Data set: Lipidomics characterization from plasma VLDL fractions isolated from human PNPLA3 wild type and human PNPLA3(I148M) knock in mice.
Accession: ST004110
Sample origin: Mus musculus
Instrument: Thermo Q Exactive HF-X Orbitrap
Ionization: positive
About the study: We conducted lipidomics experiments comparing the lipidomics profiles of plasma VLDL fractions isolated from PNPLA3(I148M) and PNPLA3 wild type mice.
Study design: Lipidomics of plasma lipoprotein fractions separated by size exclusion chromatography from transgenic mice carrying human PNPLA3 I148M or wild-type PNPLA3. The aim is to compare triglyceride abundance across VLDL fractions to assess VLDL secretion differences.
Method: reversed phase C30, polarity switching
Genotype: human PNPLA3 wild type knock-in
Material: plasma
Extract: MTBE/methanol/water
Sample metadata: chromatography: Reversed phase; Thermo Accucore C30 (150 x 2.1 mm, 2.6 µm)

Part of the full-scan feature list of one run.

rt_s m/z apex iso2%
866 477.4783 1.7e5 -
867 1053.9276 5.5e5 -
867 1051.9721 5.0e5 -
867 748.5861 3.8e5 -
867 665.5999 3.1e5 -
867 359.1672 2.7e5 -
867 299.1825 2.4e5 -
867 253.2025 2.2e5 -
867 533.5401 1.9e5 -
867 246.2145 2.9e5 -
867 211.0925 1.8e5 -
867 241.1295 1.8e5 -
868 815.6202 5.0e5 -
869 810.0936 8.4e5 -
869 817.5749 3.8e5 -
870 412.7776 8.0e5 -
870 786.9954 5.4e5 -
870 786.4420 5.2e5 -
870 799.6007 4.2e5 -
870 924.6404 3.9e5 -
871 839.5704 3.2e5 -
871 785.7966 3.2e5 -
871 703.6583 2.6e5 -
872 870.5530 6.4e5 -
872 224.9450 5.5e5 -
872 787.7627 4.4e5 -
872 470.8068 2.9e5 -
873 805.5751 8.9e5 -
873 830.6373 7.0e5 -
873 1190.3900 6.2e5 -
873 944.5575 4.1e5 -
873 615.4880 2.6e5 -
874 876.5696 8.1e5 -
874 825.5617 6.7e5 -
874 658.5106 5.7e5 -
874 972.7137 3.6e5 -
876 332.1492 3.2e5 -
876 384.3475 2.3e5 -
877 688.5217 2.5e5 -
878 790.5356 7.1e5 -
